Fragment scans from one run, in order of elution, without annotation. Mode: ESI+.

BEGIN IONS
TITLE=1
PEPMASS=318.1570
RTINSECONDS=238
180.0785 102
206.0821 984
207.0848 147
220.0964 53
221.1049 999
222.1092 221
END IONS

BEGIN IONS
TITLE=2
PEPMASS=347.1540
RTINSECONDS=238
196.1049 14
204.0632 10
215.1382 10
235.0918 10
241.1024 10
265.9820 16
269.1776 13
285.1811 13
287.1958 37
288.2148 9
303.1180 9
305.0971 13
305.2081 87
306.2008 17
306.2093 11
307.1012 12
313.1736 20
315.1922 9
317.0996 25
329.0984 45
329.1105 9
330.1059 9
331.0058 19
331.1844 50
332.1342 24
333.0897 9
347.1526 999
END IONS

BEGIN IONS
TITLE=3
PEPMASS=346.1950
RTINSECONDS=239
130.0558 101
132.0426 85
158.0582 72
185.0667 55
194.0943 141
195.0529 218
196.1086 83
204.0442 60
206.0842 109
207.0843 69
213.0629 110
221.1039 999
222.1042 91
223.0419 69
233.0961 183
233.1045 233
234.1096 98
239.1138 823
240.1158 138
249.0967 537
250.1028 91
261.0979 158
263.1019 249
267.1120 70
268.1114 55
275.0620 54
275.0999 419
290.1638 87
291.0938 776
292.0986 135
301.0888 93
303.0953 851
304.0976 199
305.1049 63
318.1164 183
318.1550 83
END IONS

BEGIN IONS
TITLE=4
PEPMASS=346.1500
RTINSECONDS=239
167.0547 65
167.0619 127
180.0778 77
181.0841 170
182.0803 150
185.0675 355
194.0939 337
195.0532 387
195.0976 70
206.0782 526
206.0873 162
207.0864 131
213.0613 202
219.0724 157
219.0856 181
220.0978 117
221.1038 497
222.1059 107
233.1027 455
234.0966 96
234.1044 235
239.1131 176
246.1002 162
247.1046 113
249.1037 80
262.0933 114
263.0961 126
263.1057 105
275.1008 999
276.1052 186
290.1591 121
291.0913 77
291.1007 73
302.0888 80
303.0967 301
346.1484 131
END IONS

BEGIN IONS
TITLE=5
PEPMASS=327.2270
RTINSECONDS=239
130.0639 57
131.0653 10
163.1112 27
170.0592 13
173.0930 7
185.0728 11
194.0977 7
195.1002 10
211.0827 17
224.1280 36
224.1423 7
225.1284 6
226.0836 17
227.0903 8
237.0994 24
238.1410 14
239.1445 11
240.1506 14
247.1306 7
251.1141 21
252.1272 23
253.1289 28
253.1377 9
262.1514 8
265.1756 17
266.1752 30
270.1302 8
282.1248 12
284.1366 15
285.1395 8
292.1881 11
293.1929 10
308.2116 14
308.2216 18
309.2199 27
327.2314 999
END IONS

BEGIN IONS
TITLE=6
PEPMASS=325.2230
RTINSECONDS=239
156.0787 44
167.0708 53
168.0788 74
180.0785 48
186.0894 65
194.0947 82
195.1024 104
196.1088 54
206.0945 77
207.1019 90
208.1087 84
209.1160 46
221.1168 71
222.1240 84
223.1231 59
224.1402 64
235.1287 65
236.1405 100
237.1373 134
238.1441 451
239.1489 84
246.1253 70
248.1407 66
249.1454 42
250.1463 41
261.1483 115
262.1539 49
264.1720 173
265.1704 113
276.1721 119
277.1694 100
291.1821 69
292.1907 237
293.1933 45
307.2135 117
325.2247 999
END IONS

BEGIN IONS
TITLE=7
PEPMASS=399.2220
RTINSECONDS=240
114.0909 47
116.0708 48
119.0842 50
146.0592 42
159.0693 41
169.0529 67
174.0541 72
182.0558 149
182.0962 44
184.0941 96
184.1017 78
186.0500 43
194.0926 44
208.0733 58
209.0762 74
209.1049 124
210.0889 116
211.0847 381
212.0855 77
223.0840 90
223.1218 133
224.1272 613
225.1306 108
226.0834 96
227.0928 44
235.0797 63
236.0908 55
237.0998 999
238.1041 156
241.1286 65
251.1150 493
252.1227 268
253.1302 491
254.1332 89
269.1265 47
271.1421 55
END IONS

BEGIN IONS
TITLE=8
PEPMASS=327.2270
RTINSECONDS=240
156.0725 6
163.1080 11
173.0921 6
174.9933 9
239.1188 5
250.9968 8
252.1231 26
252.9961 7
253.1265 9
255.7725 8
266.1725 39
267.1743 16
284.1385 83
284.1820 7
285.1371 10
285.1560 6
286.0120 24
286.0358 10
288.0469 7
309.1765 5
310.1132 18
312.1458 23
313.1225 7
327.2298 999
END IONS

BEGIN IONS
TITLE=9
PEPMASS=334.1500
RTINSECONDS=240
180.0788 999
181.0822 183
182.0935 133
209.1046 112
END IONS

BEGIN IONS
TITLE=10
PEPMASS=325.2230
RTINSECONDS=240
120.0224 193
130.0640 194
154.0632 248
167.0705 365
168.0778 390
180.0785 454
181.0743 203
181.0857 223
192.0773 555
194.0932 500
195.0988 290
196.0963 188
196.1108 161
204.0787 179
205.0845 203
206.0933 999
207.0999 719
208.1080 563
209.1129 240
218.0933 311
219.0986 202
220.1085 487
221.1169 385
222.1265 183
223.1202 334
232.1084 418
234.1247 326
235.1218 190
237.1358 531
238.1426 381
246.1242 479
248.1384 307
260.1392 243
261.1441 311
277.1658 281
291.1820 334
END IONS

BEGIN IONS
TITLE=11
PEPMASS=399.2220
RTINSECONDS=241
224.1276 42
237.0975 38
252.1237 194
253.1294 102
270.1324 81
271.1392 41
312.1449 62
313.1488 69
321.1918 38
329.1450 40
330.1539 999
331.1591 193
332.1602 37
353.1511 45
381.1418 54
399.2240 173
END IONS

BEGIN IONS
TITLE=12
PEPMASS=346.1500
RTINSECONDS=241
102.0338 23
185.0710 24
194.0938 40
195.0537 40
206.0827 68
207.0851 14
213.0645 29
221.1063 331
222.1089 57
233.1056 181
234.1107 85
239.1164 243
240.1195 51
249.1008 142
250.1054 43
261.1003 71
262.1015 18
263.1041 101
264.1056 22
267.1109 54
268.1164 12
275.1035 154
276.1092 42
290.1638 41
291.0984 283
292.1019 61
303.0988 365
303.1360 12
304.1023 80
305.1047 18
313.1180 15
314.1276 17
318.1211 54
318.1586 57
328.1439 24
346.1529 999
END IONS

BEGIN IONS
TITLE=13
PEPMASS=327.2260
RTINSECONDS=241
103.0523 111
117.0695 125
130.0650 999
131.0481 77
131.0688 172
132.0844 75
140.0513 111
154.0591 73
156.0732 98
157.0750 87
157.0826 79
169.0508 127
170.0590 112
181.0851 81
182.0584 71
182.1000 169
184.0729 82
184.1128 88
185.0678 403
192.0757 77
193.0853 71
194.0846 79
195.1003 203
196.0654 77
196.0905 123
197.1183 96
205.0770 113
207.1056 84
208.0979 100
208.1093 96
209.1153 228
219.1046 161
222.1137 87
223.1217 328
237.1411 79
262.1519 118
END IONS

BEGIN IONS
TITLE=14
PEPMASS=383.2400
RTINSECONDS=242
314.1583 999
315.1611 230
316.1639 33
END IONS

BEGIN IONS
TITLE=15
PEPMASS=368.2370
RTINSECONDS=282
194.0936 8
195.0993 7
196.1079 6
206.0931 5
207.1006 10
208.1080 12
209.1129 5
236.1394 8
237.1400 9
238.1435 27
239.1473 19
251.1543 5
261.1479 7
262.1535 6
264.1714 31
265.1743 34
266.1754 6
276.1713 26
277.1740 26
292.1894 11
293.1925 8
307.2127 32
308.2163 42
309.2194 5
368.2375 999
END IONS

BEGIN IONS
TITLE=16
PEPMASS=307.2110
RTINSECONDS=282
167.0717 88
180.0768 80
185.0694 113
192.0779 86
194.0930 83
195.0989 114
196.0975 171
197.1140 80
206.0938 168
207.0996 183
208.1116 96
220.1085 90
221.1164 148
222.1126 78
222.1223 98
223.1200 302
234.1282 117
235.1201 296
236.1402 188
237.1351 610
238.1427 999
239.1481 177
246.1234 160
248.1401 112
249.1327 97
250.1418 236
261.1448 132
263.1521 109
265.1648 305
276.1695 177
277.1661 516
278.1702 136
291.1811 627
292.1885 893
293.1930 239
307.2113 375
END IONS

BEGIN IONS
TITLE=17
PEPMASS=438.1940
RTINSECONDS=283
102.0331 100
180.0800 68
206.0827 999
207.0867 194
220.0995 92
221.1063 947
222.1086 174
END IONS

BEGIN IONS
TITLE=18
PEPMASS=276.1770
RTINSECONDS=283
207.1024 10
260.1273 96
261.1311 12
261.1521 9
276.1742 999
END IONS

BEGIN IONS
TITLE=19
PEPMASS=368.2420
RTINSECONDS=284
168.0780 140
192.0794 169
194.0946 220
195.1008 281
196.1066 241
206.0950 241
207.1018 419
208.1083 426
209.1141 202
221.1168 198
222.1233 204
223.1256 185
234.1248 122
235.1305 192
236.1395 248
237.1404 325
238.1443 587
239.1486 490
246.1263 162
247.1305 160
248.1409 151
249.1462 183
250.1519 177
251.1553 152
261.1489 320
262.1534 340
264.1716 267
265.1743 362
276.1728 366
277.1755 541
278.1756 150
292.1902 269
293.1947 276
307.2144 162
308.2182 230
368.2391 999
END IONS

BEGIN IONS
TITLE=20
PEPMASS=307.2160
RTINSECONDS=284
153.0581 266
167.0733 373
168.0797 288
180.0813 473
181.0785 538
182.0974 228
185.0710 239
191.0729 214
192.0810 323
193.0868 221
194.0968 474
195.0985 347
196.1000 254
196.1132 230
206.0976 509
207.0922 310
207.1039 540
208.1096 462
220.1107 280
221.1064 190
221.1201 248
222.1167 426
223.1253 540
234.1281 439
235.1252 912
237.1403 999
238.1466 416
247.1262 287
248.1449 185
249.1406 389
261.1416 485
262.1468 222
276.1628 302
277.1711 592
291.1878 831
292.1910 295
END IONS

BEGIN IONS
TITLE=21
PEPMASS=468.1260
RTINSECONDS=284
468.1282 999
468.1671 12
468.2162 6
END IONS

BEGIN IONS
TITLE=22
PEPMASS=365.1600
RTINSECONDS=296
130.0602 504
155.0551 411
156.0391 473
158.0544 381
167.0677 532
168.0748 386
180.0750 738
181.0790 552
183.0488 557
183.0616 336
184.0517 341
185.0635 417
192.0739 641
193.0797 345
194.0895 913
195.0934 709
197.0629 442
198.0834 377
204.0734 591
205.0777 638
206.0763 360
206.0885 999
207.0955 566
208.1039 354
211.0430 994
212.0460 597
212.0997 339
220.1041 437
221.1112 406
222.0838 624
223.0859 797
224.0870 754
225.0898 537
237.1303 465
246.1199 543
261.1409 351
END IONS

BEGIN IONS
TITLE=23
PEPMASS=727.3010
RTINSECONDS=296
364.1528 999
365.1559 288
366.1587 38
727.2971 166
END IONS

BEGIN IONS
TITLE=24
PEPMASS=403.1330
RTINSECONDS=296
147.0508 151
199.0443 620
199.1671 22
200.0474 85
211.0804 278
212.0832 45
239.0744 336
240.0774 60
403.1279 999
END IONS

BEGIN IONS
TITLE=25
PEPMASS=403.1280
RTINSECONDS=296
130.0609 57
147.0506 855
147.1562 32
148.0536 87
157.0706 50
169.0707 130
171.0498 333
172.0526 44
175.0809 92
183.0859 208
184.0878 34
185.0651 87
199.0440 999
199.1669 35
200.0472 141
203.0752 134
211.0800 598
212.0827 100
229.0896 38
239.0739 123
403.1262 70
END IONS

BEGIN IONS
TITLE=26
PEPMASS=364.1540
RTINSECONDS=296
130.0608 229
147.0506 999
148.0536 119
155.0554 137
156.0396 135
158.0550 95
169.0698 135
171.0502 244
180.0758 211
182.0546 95
183.0517 312
183.0860 110
185.0653 186
192.0743 175
194.0903 270
195.0946 111
196.0693 152
197.0661 188
198.0851 126
199.0439 241
204.0746 203
206.0779 224
206.0900 259
207.0972 143
210.0839 120
211.0441 460
211.0800 170
212.1007 199
220.0993 107
221.1001 145
222.0842 338
223.0824 151
224.0882 251
237.1316 119
239.1111 133
246.1210 123
END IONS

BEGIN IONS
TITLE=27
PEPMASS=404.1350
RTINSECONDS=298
104.0492 49
120.0440 33
129.0441 37
130.0281 154
130.0647 358
131.0312 47
131.0672 129
132.0436 66
147.0549 999
148.0579 332
157.0757 161
158.0768 73
160.0746 30
167.0608 32
168.0657 30
169.0755 137
170.0784 66
171.0548 394
172.0577 177
173.0662 34
175.0858 130
176.0887 56
183.0909 182
184.0936 107
185.0706 82
186.0734 40
199.0493 129
200.0526 72
203.0807 54
211.0855 60
212.0888 44
END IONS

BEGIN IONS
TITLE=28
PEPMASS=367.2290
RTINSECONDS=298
104.0489 110
120.0437 53
129.0440 52
130.0283 195
130.0650 472
131.0309 36
131.0665 157
132.0440 65
132.0810 32
147.0549 999
148.0579 303
157.0755 110
158.0590 35
158.0766 47
169.0756 94
171.0542 148
172.0580 65
175.0861 72
183.0903 72
184.0942 41
185.0718 33
END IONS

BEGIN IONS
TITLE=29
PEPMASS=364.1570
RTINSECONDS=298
192.0799 210
194.0946 370
195.1019 301
196.1087 207
206.0816 394
206.0943 309
207.1030 464
208.1096 336
211.0490 165
212.1043 151
220.1107 136
221.1069 999
222.0911 149
222.1106 195
222.1260 150
223.1216 173
235.1326 197
236.1396 297
237.1371 245
238.1440 992
239.1150 140
239.1503 280
246.1268 194
248.1434 158
249.1485 194
250.1558 135
261.1493 495
262.1548 166
264.1726 549
265.1673 197
276.1728 832
277.1712 301
291.1818 167
292.1913 629
307.2153 573
364.1540 194
END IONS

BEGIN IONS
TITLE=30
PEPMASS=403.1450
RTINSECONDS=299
104.0491 37
129.0441 32
130.0281 136
130.0647 321
131.0664 43
132.0438 54
147.0549 999
147.1605 36
148.0580 92
157.0754 154
158.0610 46
167.0609 38
169.0754 140
171.0547 427
172.0574 52
175.0860 130
183.0911 209
184.0920 33
185.0706 77
199.0495 146
203.0807 60
211.0857 76
403.1396 62
END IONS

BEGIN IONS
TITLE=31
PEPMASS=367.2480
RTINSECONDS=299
167.0710 402
168.0777 270
180.0791 330
181.0860 183
191.0712 207
192.0794 643
193.0846 191
194.0950 356
195.1017 319
204.0789 156
205.0878 196
206.0945 999
207.0933 174
207.1022 470
208.1091 363
209.1169 158
218.0941 175
219.1008 166
220.1103 498
221.1187 546
222.1172 157
222.1283 154
223.1221 417
232.1105 395
234.1247 342
235.1259 318
237.1372 606
238.1440 347
246.1255 740
247.1310 245
248.1412 415
249.1428 220
260.1416 333
261.1472 398
277.1687 193
291.1828 230
END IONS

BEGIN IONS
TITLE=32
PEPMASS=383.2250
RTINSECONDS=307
194.0870 115
195.0934 99
196.0910 78
197.1101 145
206.0870 110
207.0927 85
208.1002 67
212.1332 110
221.0976 121
221.1101 78
222.1180 70
223.1119 119
232.0996 68
234.1148 80
235.1141 159
236.1316 173
237.1280 325
238.1355 999
239.1389 182
248.1307 181
249.1348 84
250.1343 154
263.1444 80
265.1579 232
275.1406 241
276.1522 213
277.1577 234
289.1567 102
290.1629 107
291.1715 367
292.1789 707
293.1818 173
305.1874 116
306.1924 70
307.2025 903
308.2062 221
END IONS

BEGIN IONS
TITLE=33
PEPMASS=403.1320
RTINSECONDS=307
147.0470 301
199.0393 999
200.0431 125
211.0749 558
212.0770 85
229.0825 37
239.0681 568
240.0706 90
END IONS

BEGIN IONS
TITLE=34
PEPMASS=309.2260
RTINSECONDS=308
130.0560 127
154.0570 339
156.0723 188
167.0646 507
168.0673 160
168.0732 394
169.0790 252
170.0875 621
180.0711 200
182.0874 496
183.0934 204
184.1030 282
193.0794 204
194.0878 695
195.0918 203
196.1027 194
197.1099 175
198.1171 127
206.0852 125
207.0937 312
208.1003 999
209.1085 964
210.1159 575
220.0965 196
221.1087 308
222.1161 467
223.1266 150
226.1468 286
235.1198 162
236.1286 233
241.0399 128
269.0342 170
270.0389 224
278.1680 180
278.1767 185
298.0316 402
END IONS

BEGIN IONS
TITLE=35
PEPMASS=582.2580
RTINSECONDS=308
103.0501 168
105.0284 53
105.0651 165
107.0445 44
107.0817 85
109.0599 62
109.0960 49
111.0764 127
119.0798 118
121.0591 221
123.0751 288
124.0344 645
125.0380 60
125.0907 57
131.0436 999
131.0816 121
132.0464 123
133.0588 59
135.0754 88
137.0395 62
138.0481 123
139.0684 125
145.0577 72
145.0954 102
147.0742 98
148.0300 50
149.0543 176
149.0916 57
150.0564 39
153.0067 155
159.0385 118
165.0832 57
177.0475 150
202.0361 48
251.1078 91
385.0751 47
END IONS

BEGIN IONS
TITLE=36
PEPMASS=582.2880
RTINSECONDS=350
542.2517 999
543.2545 369
544.2565 77
582.2848 441
END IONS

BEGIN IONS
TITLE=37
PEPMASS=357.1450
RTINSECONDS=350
130.0685 32
147.0594 245
168.0854 76
183.0968 424
184.1001 61
211.0927 235
212.0955 36
269.1028 49
270.1096 51
271.0950 47
284.1263 47
286.1063 47
297.0985 33
298.1054 59
312.1223 999
313.1252 262
314.1284 36
325.0939 317
326.0966 75
340.1181 149
341.1191 41
END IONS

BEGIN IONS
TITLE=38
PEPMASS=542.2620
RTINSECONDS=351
106.0324 214
119.0900 37
122.0644 185
145.1060 65
148.0445 999
149.0476 107
157.1063 41
160.0446 77
161.1008 37
169.1066 36
171.0859 46
171.1221 34
173.0657 48
173.1379 32
185.1388 35
190.0563 60
197.0666 41
197.1025 59
197.1392 36
199.0821 93
199.1189 33
202.0570 491
203.0609 87
216.0742 33
223.0826 39
225.0982 78
239.1505 50
253.1313 125
255.1465 43
265.1319 110
266.0903 34
283.1428 180
301.1541 36
318.1233 50
464.2224 61
542.2571 63
END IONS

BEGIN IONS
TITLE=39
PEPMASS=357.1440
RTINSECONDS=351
147.0607 119
183.0988 96
211.0950 219
212.0974 37
312.1252 415
313.1283 105
325.0970 67
340.1212 999
341.1243 257
342.1254 43
357.1482 434
END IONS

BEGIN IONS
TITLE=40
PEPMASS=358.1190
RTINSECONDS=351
120.0498 37
130.0704 32
147.0611 267
148.0647 93
168.0866 80
169.0900 57
170.0668 33
183.0987 395
184.1023 222
194.0687 33
211.0955 175
212.0983 174
269.1078 64
270.1116 82
271.0973 54
272.1007 66
284.1286 39
285.1337 31
286.0827 74
286.1071 47
287.1124 39
297.1026 31
298.1078 53
299.1128 72
300.1003 50
312.1254 551
313.1290 999
314.1305 110
325.0970 172
326.1003 338
327.1029 49
340.1226 71
341.1240 143
END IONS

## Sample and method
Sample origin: Fungi
MS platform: Xevo G2-S QTof
This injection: medium: solid medium; extract: ethyl acetate, C18 solid phase extraction; material: fungal culture extract; method: reverse phase C18, positive ESI, Xevo G2-S QTof
Study: Metabolomic data of fungi from the Brazilian Amazon
